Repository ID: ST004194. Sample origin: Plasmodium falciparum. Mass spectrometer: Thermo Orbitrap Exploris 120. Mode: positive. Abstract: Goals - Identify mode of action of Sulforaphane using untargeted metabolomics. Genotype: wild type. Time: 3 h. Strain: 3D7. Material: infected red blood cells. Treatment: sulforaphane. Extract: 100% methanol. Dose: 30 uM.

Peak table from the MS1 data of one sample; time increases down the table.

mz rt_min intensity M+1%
855.602 8.51 5.2e5 -
855.851 8.51 4.2e5 -
787.844 8.51 4.1e5 -
500.190 8.51 4.1e5 -
400.175 8.51 4.0e5 -
162.076 8.51 3.9e5 -
679.481 8.51 3.6e5 -
683.524 8.51 3.0e5 -
628.436 8.51 2.6e5 -
342.169 8.52 2.1e6 -
237.196 8.52 4.2e5 -
356.185 8.52 4.0e5 -
213.178 8.52 3.2e5 -
485.334 8.52 2.7e5 -
760.981 8.52 2.6e5 -
455.217 8.52 2.6e5 -
507.186 8.52 2.5e5 -
533.125 8.52 2.2e5 -
710.275 8.54 9.5e5 29
948.374 8.54 4.7e5 -
1026.715 8.54 2.7e5 -
522.782 8.55 3.0e5 -
622.620 8.55 2.4e5 -
684.381 8.57 5.5e5 -
372.196 8.57 5.0e5 -
235.165 8.57 3.8e5 -
372.206 8.57 2.6e5 -
166.089 8.58 1.3e6 -
102.128 8.58 1.0e6 -
277.062 8.58 8.9e5 -
137.046 8.58 5.1e5 -
340.273 8.58 5.0e5 -
526.373 8.58 4.0e5 -
556.265 8.58 3.8e5 -
343.296 8.58 3.3e5 -
463.219 8.58 3.1e5 -
365.207 8.58 3.0e5 -
977.398 8.58 2.5e5 -
536.250 8.58 2.5e5 -
113.071 8.58 2.4e5 -
146.980 8.60 9.5e5 -
100.112 8.60 5.8e5 -
584.438 8.60 5.7e5 30
280.139 8.60 4.1e5 -
124.087 8.60 3.3e5 -
331.254 8.60 2.9e5 -
578.274 8.60 2.4e5 -
87.100 8.61 7.8e5 -
245.186 8.61 7.5e5 -
213.095 8.61 6.7e5 -
129.102 8.61 3.6e5 -
841.716 8.61 2.8e5 -
245.150 8.61 2.2e5 -
472.176 8.63 7.1e5 -
343.190 8.63 6.3e5 22
748.275 8.63 5.9e5 -
684.783 8.63 5.8e5 -
372.249 8.63 4.6e5 -
190.107 8.63 4.4e5 -
207.124 8.63 3.4e5 -
811.668 8.63 3.4e5 59
683.264 8.63 3.3e5 -
733.557 8.63 3.1e5 -
309.130 8.63 3.0e5 -
731.606 8.63 2.4e5 -
679.561 8.63 2.1e5 -
318.166 8.64 9.0e5 -
194.085 8.64 8.3e5 -
298.151 8.64 7.9e5 21
644.362 8.64 7.6e5 32
118.089 8.64 6.5e5 -
679.550 8.64 5.1e5 -
118.090 8.64 3.4e5 -
570.423 8.64 3.2e5 -
595.276 8.64 3.1e5 -
326.280 8.64 2.8e5 -
760.221 8.64 2.5e5 -
358.270 8.64 2.3e5 -
370.234 8.64 2.2e5 -
182.190 8.64 2.2e5 -
173.128 8.64 2.2e5 -
524.394 8.64 2.1e5 -
87.625 8.64 2.0e5 -
227.114 8.66 1.7e6 -
810.603 8.66 7.4e5 47
212.100 8.66 5.8e5 -
514.313 8.66 5.0e5 29
383.218 8.66 5.0e5 -
84.510 8.66 4.3e5 -
504.328 8.66 3.8e5 -
775.605 8.66 3.2e5 -
736.577 8.66 3.0e5 -
786.165 8.66 2.9e5 -
75.725 8.66 2.2e5 -
680.477 8.66 2.1e5 -
785.589 8.67 3.8e5 -
687.201 8.67 3.0e5 -
342.265 8.67 2.8e5 -
132.105 8.67 2.6e5 -
529.254 8.67 2.6e5 -
526.874 8.67 2.4e5 -
398.325 8.67 2.4e5 -
747.272 8.69 1.3e6 -
782.569 8.69 5.7e5 -
808.585 8.69 3.8e5 64
801.685 8.69 3.4e5 42
768.554 8.69 2.3e5 -
212.088 8.70 7.2e5 -
684.281 8.70 2.8e5 -
748.585 8.70 2.7e5 -
132.099 8.70 2.7e5 -
680.013 8.70 2.0e5 -
784.586 8.72 6.5e5 -
263.608 8.72 2.6e5 -
260.106 8.73 3.3e5 -
356.255 8.73 2.4e5 -
222.112 8.75 6.9e5 -
453.316 8.75 3.1e5 -
453.376 8.75 2.3e5 -
340.249 8.76 4.8e5 -
497.337 8.76 3.9e5 -
161.092 8.76 3.3e5 -
235.080 8.76 2.3e5 -
445.165 8.78 6.5e5 -
355.172 8.78 5.5e5 -
613.182 8.78 2.9e5 -
340.272 8.80 5.4e5 38
139.050 8.80 2.4e5 -
423.183 8.81 2.0e6 16
202.144 8.81 4.3e5 -
370.110 8.81 3.9e5 -
439.183 8.81 3.2e5 -
315.159 8.81 3.2e5 -
227.183 8.81 3.0e5 -
250.051 8.83 8.9e5 -
225.131 8.83 4.2e5 -
783.573 8.83 3.2e5 -
656.253 8.83 2.7e5 -
428.276 8.83 2.1e5 -
227.677 8.84 1.1e6 -
213.123 8.84 6.9e5 -
418.291 8.84 6.5e5 -
340.246 8.84 5.7e5 28
375.240 8.84 3.7e5 -
247.129 8.84 3.4e5 -
229.182 8.84 2.9e5 -
274.158 8.84 2.4e5 -
382.201 8.84 2.1e5 -
340.273 8.86 4.4e5 -
212.104 8.86 4.0e5 -
765.228 8.86 3.3e5 59
827.265 8.86 2.1e5 -
118.123 8.87 1.7e6 -
133.032 8.87 1.3e6 -
398.196 8.87 1.1e6 -
355.223 8.87 3.1e5 -
340.747 8.87 2.4e5 -
187.113 8.87 2.2e5 -
894.420 8.89 6.4e5 54
70.065 8.89 4.2e5 -
227.168 8.89 3.2e5 -
162.112 8.89 2.7e5 -
285.743 8.89 2.6e5 -
515.225 8.89 2.5e5 -
138.055 8.90 7.5e5 -
257.150 8.90 3.1e5 -
133.032 8.92 1.4e6 -
147.113 8.92 2.7e5 -
857.379 8.92 2.0e5 -
684.582 8.93 7.5e5 -
307.212 8.93 2.7e5 -
447.714 8.93 2.6e5 -
180.031 8.95 1.2e6 -
112.087 8.95 1.1e6 -
104.053 8.95 7.0e5 -
152.054 8.95 5.9e5 -
70.065 8.95 4.1e5 -
716.523 8.95 2.1e5 -
166.089 8.96 1.4e6 -
334.161 8.96 9.4e5 -
428.098 8.96 8.4e5 -
760.312 8.96 7.3e5 -
456.353 8.96 5.5e5 -
102.055 8.96 2.6e5 -
768.595 8.96 2.1e5 -
542.428 8.98 4.0e5 -
698.255 8.98 3.9e5 -
759.223 8.98 3.7e5 -
699.206 8.98 2.2e5 -
476.329 8.99 1.0e6 -
186.112 8.99 4.7e5 -
340.247 8.99 4.3e5 -
227.169 8.99 3.1e5 -
453.315 8.99 3.0e5 -
205.118 8.99 3.0e5 -
179.035 8.99 2.4e5 -
114.037 9.01 2.0e6 -
413.276 9.01 3.5e5 -
274.104 9.01 2.6e5 -
485.149 9.02 9.2e5 -
229.182 9.02 2.3e5 -
119.052 9.02 2.2e5 -
697.211 9.04 1.2e6 -
412.796 9.04 3.5e5 -
626.234 9.04 2.6e5 -
791.630 9.04 2.2e5 -
428.206 9.05 9.0e5 -
566.428 9.05 3.3e5 -
809.589 9.05 2.3e5 -
454.368 9.05 2.1e5 -
991.214 9.07 4.8e5 -
485.138 9.08 1.7e6 24
698.202 9.08 7.1e5 -
261.145 9.08 5.4e5 -
485.083 9.08 3.8e5 -
485.162 9.08 3.6e5 -
491.300 9.08 3.0e5 -
470.096 9.08 2.8e5 -
437.099 9.08 2.2e5 -
489.111 9.10 1.5e6 24
410.087 9.10 4.3e5 -
206.100 9.10 3.5e5 -
243.565 9.10 2.8e5 -
970.234 9.12 1.7e6 71
81.045 9.12 1.6e6 -
75.613 9.12 1.5e6 -
356.077 9.12 1.3e6 15
855.727 9.12 4.5e5 -
679.481 9.12 3.5e5 66
421.121 9.12 3.4e5 -
679.463 9.12 3.2e5 -
760.869 9.12 2.8e5 -
717.467 9.12 2.8e5 -
342.265 9.12 2.5e5 -
719.193 9.12 2.3e5 -
760.200 9.13 3.7e5 -
509.097 9.13 3.7e5 -
172.116 9.13 3.4e5 -
245.059 9.13 3.0e5 -
720.320 9.13 2.7e5 55
992.215 9.13 2.1e5 -
243.063 9.15 1.1e6 -
227.168 9.15 2.5e5 -
507.089 9.16 3.0e5 -
508.105 9.18 5.3e5 -
227.182 9.18 3.1e5 -
435.332 9.18 2.9e5 -
229.182 9.18 2.6e5 -
136.079 9.18 2.1e5 -
617.180 9.19 2.0e6 23
198.124 9.19 8.8e5 -
523.076 9.19 6.0e5 -
260.197 9.19 2.5e5 -
684.382 9.22 5.3e5 -
340.249 9.22 3.5e5 -
485.070 9.22 2.2e5 -
187.126 9.22 2.0e5 -
310.176 9.22 2.0e5 -
340.272 9.24 5.7e5 32
684.582 9.24 5.5e5 -
614.181 9.24 4.8e5 46
718.190 9.24 4.6e5 -
349.275 9.24 2.5e5 -
657.204 9.24 2.2e5 -
612.557 9.24 2.1e5 -
380.149 9.25 2.6e5 -
212.088 9.27 5.6e5 -
684.783 9.27 3.3e5 -
127.050 9.27 2.5e5 -
194.084 9.28 6.7e5 -
226.180 9.28 3.0e5 -
340.746 9.28 2.6e5 -
453.377 9.28 2.3e5 -
112.050 9.28 2.0e5 -
74.096 9.30 1.2e6 -
95.060 9.30 1.0e6 -
340.273 9.30 6.3e5 40
679.549 9.30 4.6e5 -
270.145 9.30 2.8e5 -
454.368 9.30 2.2e5 -
189.123 9.30 2.0e5 -
382.201 9.30 2.0e5 -
453.316 9.31 3.6e5 -
348.773 9.33 8.1e5 -
213.095 9.33 6.2e5 -
760.537 9.33 5.9e5 -
216.123 9.33 4.3e5 -
827.265 9.33 3.7e5 -
684.882 9.33 3.2e5 -
315.159 9.33 3.1e5 -
244.093 9.33 2.8e5 -
144.102 9.33 2.2e5 -
160.097 9.34 1.8e6 -
222.112 9.34 7.7e5 -
177.087 9.34 4.4e5 -
428.276 9.34 3.4e5 -
472.376 9.34 2.8e5 -
340.750 9.34 2.3e5 -
218.114 9.34 2.1e5 -
214.102 9.36 6.9e5 -
424.187 9.36 6.0e5 -
209.165 9.36 5.9e5 -
469.142 9.36 5.3e5 -
211.180 9.36 4.6e5 -
348.759 9.36 2.3e5 -
556.237 9.36 2.2e5 -
679.561 9.36 2.2e5 -
166.089 9.37 1.9e6 -
246.134 9.37 2.1e5 -
300.278 9.39 4.6e5 -
828.268 9.39 2.1e5 -
855.600 9.40 3.1e5 -
464.334 9.40 2.4e5 -
582.423 9.40 2.4e5 -
192.123 9.40 2.1e5 -
672.344 9.42 2.6e5 68
227.185 9.42 2.3e5 -
402.144 9.42 2.2e5 -
84.081 9.43 1.7e6 -
72.081 9.43 1.2e6 -
235.080 9.43 3.0e5 -
340.747 9.43 2.8e5 -
130.083 9.43 2.4e5 -
745.256 9.45 1.0e6 55
502.312 9.45 3.2e5 -
384.180 9.45 2.4e5 -
213.095 9.47 6.0e5 -
168.069 9.47 2.7e5 -
472.252 9.48 2.8e5 -
464.218 9.48 2.6e5 -
131.090 9.50 1.9e6 9
146.081 9.50 1.8e6 -
176.128 9.50 9.2e5 -
100.112 9.50 7.5e5 -
279.127 9.50 4.0e5 -
717.313 9.50 3.6e5 -
198.089 9.50 3.2e5 -
227.170 9.50 2.9e5 -
130.089 9.50 2.9e5 -
340.283 9.50 2.1e5 -
245.150 9.50 2.0e5 -
184.073 9.50 2.0e5 -
506.225 9.51 8.0e5 27
253.130 9.51 7.3e5 -
760.758 9.51 5.9e5 -
419.295 9.51 2.1e5 -
260.113 9.53 6.4e5 -
204.087 9.53 4.6e5 -
356.254 9.53 4.2e5 -
170.140 9.53 2.8e5 -
760.981 9.53 2.1e5 -
247.129 9.54 1.2e6 13
212.106 9.54 4.0e5 -
244.079 9.54 2.2e5 -
571.309 9.56 3.3e5 -
656.253 9.56 3.1e5 -
860.858 9.56 2.8e5 98
231.170 9.56 2.3e5 -
398.827 9.56 2.0e5 -
760.424 9.57 6.9e5 -
212.088 9.57 6.8e5 -
212.103 9.57 6.2e5 -
100.076 9.57 3.1e5 -
162.076 9.57 2.6e5 -
194.085 9.59 8.3e5 -
276.728 9.59 4.0e5 -
760.869 9.59 3.1e5 -
500.297 9.59 2.7e5 -
223.075 9.59 2.2e5 -
855.727 9.60 3.7e5 -
760.200 9.60 3.1e5 -
332.076 9.60 2.4e5 -
428.178 9.62 6.9e5 18
855.350 9.62 3.5e5 -
633.263 9.62 2.6e5 -
149.128 9.63 6.6e5 -
574.095 9.63 2.1e5 -
733.256 9.65 1.7e6 42
453.361 9.65 8.1e5 24
70.065 9.65 7.7e5 -
212.100 9.65 6.3e5 -
301.151 9.65 4.5e5 -
842.345 9.65 3.8e5 53
229.182 9.65 3.7e5 -
189.123 9.65 3.1e5 -
512.239 9.65 2.1e5 -
680.013 9.65 2.0e5 -
194.117 9.67 1.0e6 -
538.163 9.68 3.7e5 -
684.883 9.68 2.1e5 -
855.225 9.68 2.0e5 -
341.764 9.70 1.5e6 -
245.186 9.70 8.3e5 -
340.273 9.70 6.2e5 41
274.092 9.70 5.6e5 -
174.039 9.70 3.0e5 -
453.377 9.70 2.6e5 -
340.281 9.70 2.6e5 -
117.067 9.71 2.1e5 -
152.057 9.73 2.0e6 -
